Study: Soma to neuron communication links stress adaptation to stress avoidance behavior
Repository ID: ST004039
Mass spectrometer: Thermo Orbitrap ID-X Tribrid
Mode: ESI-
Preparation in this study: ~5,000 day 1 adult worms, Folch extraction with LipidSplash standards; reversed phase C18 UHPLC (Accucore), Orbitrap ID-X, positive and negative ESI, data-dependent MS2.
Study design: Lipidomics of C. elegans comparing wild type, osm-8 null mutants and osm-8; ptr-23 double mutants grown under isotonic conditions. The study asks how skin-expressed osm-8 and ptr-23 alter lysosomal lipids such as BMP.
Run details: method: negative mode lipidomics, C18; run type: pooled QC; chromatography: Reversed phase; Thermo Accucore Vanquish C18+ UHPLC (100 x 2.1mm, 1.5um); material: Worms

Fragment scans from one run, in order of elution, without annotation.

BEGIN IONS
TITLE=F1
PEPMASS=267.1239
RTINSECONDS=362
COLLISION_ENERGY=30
57.8841 100
126.0879 90
260.8540 86
END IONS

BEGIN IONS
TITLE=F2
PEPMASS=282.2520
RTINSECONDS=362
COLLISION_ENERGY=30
50.5176 7
77.5334 6
85.2614 6
99.0453 6
119.8954 6
264.3632 6
282.2522 100
END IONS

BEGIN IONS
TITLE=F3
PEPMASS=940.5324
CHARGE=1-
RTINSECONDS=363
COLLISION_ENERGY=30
130.2195 4
141.0169 100
183.9049 3
301.2180 5
END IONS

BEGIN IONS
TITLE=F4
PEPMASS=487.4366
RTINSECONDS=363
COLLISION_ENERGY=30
59.0139 100
99.0458 35
121.8409 23
175.8649 27
197.1266 27
END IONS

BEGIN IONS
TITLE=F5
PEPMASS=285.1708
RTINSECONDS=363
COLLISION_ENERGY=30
59.0139 100
87.0089 53
152.1132 62
285.1727 68
END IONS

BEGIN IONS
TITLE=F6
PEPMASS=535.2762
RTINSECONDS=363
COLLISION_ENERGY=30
59.0140 100
62.0940 54
79.9808 61
85.0358 54
312.3452 56
END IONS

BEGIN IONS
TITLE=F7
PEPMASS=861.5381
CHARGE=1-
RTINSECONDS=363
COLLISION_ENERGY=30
256.9827 28
257.2271 27
275.2022 79
276.2060 77
277.2090 47
281.2487 42
301.2177 100
302.2204 74
303.2247 62
787.5142 40
END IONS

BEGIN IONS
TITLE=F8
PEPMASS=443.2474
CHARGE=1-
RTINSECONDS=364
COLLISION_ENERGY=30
359.1536 100
360.1554 3
427.2164 58
428.2184 2
443.2478 6
END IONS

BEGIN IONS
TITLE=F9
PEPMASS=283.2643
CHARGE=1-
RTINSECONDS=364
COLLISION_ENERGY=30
283.2643 100
283.3301 1
283.3465 1
END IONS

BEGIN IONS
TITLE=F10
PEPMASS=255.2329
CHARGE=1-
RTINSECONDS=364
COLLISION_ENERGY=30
87.0086 1
167.0711 1
192.8725 1
255.2326 100
END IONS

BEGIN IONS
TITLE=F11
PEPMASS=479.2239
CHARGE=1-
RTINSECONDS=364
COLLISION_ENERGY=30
53.5590 93
57.1225 87
59.0136 100
75.7320 81
209.8949 88
399.3693 85
END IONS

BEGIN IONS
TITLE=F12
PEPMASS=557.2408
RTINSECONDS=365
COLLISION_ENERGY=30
68.9958 15
112.9854 100
124.9230 18
329.8692 14
END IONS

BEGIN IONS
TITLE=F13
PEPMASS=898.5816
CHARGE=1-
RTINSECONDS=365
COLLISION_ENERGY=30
117.1445 14
281.2496 100
317.2119 71
651.2879 18
END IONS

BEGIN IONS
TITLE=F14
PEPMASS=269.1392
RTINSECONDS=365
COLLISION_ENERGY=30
122.1516 100
END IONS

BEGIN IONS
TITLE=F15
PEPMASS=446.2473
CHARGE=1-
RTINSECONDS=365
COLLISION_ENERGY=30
59.0131 2
360.1557 3
361.1526 37
362.1536 100
363.1523 2
429.2166 8
430.2170 73
446.2488 8
END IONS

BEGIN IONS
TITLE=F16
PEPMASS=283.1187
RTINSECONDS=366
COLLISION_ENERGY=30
282.2514 1
283.2644 100
283.3306 1
283.3465 1
END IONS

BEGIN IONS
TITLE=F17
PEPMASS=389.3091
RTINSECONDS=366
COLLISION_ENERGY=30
59.0138 100
87.0089 9
243.1683 6
272.1522 6
END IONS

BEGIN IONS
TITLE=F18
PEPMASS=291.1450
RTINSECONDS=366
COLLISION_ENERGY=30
59.0139 97
61.9884 100
173.8504 49
291.1478 71
END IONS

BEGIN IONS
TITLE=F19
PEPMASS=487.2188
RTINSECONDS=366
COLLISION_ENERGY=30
59.0139 100
61.9880 39
94.0809 33
95.0513 38
151.1773 32
173.9959 31
END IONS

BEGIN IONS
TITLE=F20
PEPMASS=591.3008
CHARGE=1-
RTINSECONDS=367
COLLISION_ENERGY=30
88.2248 87
97.5502 81
104.7291 87
141.9611 100
198.1399 83
373.0235 90
END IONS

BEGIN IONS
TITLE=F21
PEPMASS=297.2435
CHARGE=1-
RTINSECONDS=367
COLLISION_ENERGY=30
215.0934 4
297.2439 100
END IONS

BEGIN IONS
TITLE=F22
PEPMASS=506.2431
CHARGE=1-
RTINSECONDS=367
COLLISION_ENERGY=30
61.9884 100
69.0585 11
172.0394 13
210.0707 11
END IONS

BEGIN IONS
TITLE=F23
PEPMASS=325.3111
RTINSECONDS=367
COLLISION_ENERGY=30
51.0515 11
61.8878 12
112.9601 12
245.2753 15
325.3134 100
END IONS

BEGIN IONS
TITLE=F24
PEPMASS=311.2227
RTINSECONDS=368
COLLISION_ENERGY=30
109.0777 39
311.2224 100
END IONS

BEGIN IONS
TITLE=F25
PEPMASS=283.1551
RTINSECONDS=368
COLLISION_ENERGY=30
283.1842 1
283.1991 1
283.2643 100
283.3297 1
283.3466 1
END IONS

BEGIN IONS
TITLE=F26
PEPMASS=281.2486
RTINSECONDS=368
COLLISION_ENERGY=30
281.1408 1
281.1826 1
281.2487 100
281.3132 1
281.3304 1
END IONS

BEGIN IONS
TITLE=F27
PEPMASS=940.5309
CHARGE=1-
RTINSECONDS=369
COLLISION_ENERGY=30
105.9748 5
141.0168 100
246.9503 4
262.3232 5
289.7519 5
END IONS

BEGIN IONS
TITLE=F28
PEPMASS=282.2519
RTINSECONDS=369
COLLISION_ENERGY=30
113.2620 6
129.0955 7
282.2520 100
END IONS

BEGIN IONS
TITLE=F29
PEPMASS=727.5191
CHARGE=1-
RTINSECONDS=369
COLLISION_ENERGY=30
123.9492 15
152.1384 15
166.2099 15
256.2236 16
283.2646 18
359.1530 100
409.7635 15
427.2181 62
443.2449 17
END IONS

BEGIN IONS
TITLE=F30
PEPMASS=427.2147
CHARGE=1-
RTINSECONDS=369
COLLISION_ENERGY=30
59.0139 20
75.0084 37
163.1463 8
351.3278 11
427.2162 100
END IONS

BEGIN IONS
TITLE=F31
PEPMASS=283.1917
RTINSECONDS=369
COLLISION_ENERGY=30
283.1832 1
283.2643 100
283.3298 1
283.3465 1
END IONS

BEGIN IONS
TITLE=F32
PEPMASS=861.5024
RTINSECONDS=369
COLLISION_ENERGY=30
275.2012 95
276.2069 100
277.2105 62
301.2181 51
302.2206 88
END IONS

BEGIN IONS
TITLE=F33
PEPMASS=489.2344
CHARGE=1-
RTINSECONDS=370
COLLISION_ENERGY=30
59.0139 100
144.1357 39
161.0788 47
163.9362 40
227.1946 44
313.7483 49
339.2184 37
END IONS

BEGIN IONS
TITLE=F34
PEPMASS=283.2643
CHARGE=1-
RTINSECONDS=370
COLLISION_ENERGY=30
283.2644 100
283.3301 1
283.3464 1
END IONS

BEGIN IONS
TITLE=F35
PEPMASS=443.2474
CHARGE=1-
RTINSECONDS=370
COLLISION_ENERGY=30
359.1536 100
360.1542 3
427.2165 60
428.2176 2
443.2474 5
END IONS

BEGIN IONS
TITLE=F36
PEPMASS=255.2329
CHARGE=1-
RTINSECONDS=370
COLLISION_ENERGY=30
173.0458 1
255.2327 100
END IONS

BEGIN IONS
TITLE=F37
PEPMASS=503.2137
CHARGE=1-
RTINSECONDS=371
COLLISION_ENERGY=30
59.0141 44
86.9951 18
112.9850 17
144.9567 18
297.2242 16
467.2784 18
503.2129 100
END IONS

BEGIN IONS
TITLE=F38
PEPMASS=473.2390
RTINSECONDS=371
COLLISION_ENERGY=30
59.0139 100
113.0616 32
264.1104 30
END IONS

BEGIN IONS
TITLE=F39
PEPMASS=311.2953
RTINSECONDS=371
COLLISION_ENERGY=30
203.9492 24
223.2071 28
267.1960 29
311.2975 100
END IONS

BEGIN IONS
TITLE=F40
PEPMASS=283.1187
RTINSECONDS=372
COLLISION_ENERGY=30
283.1823 1
283.1985 1
283.2643 100
283.3297 1
283.3463 1
END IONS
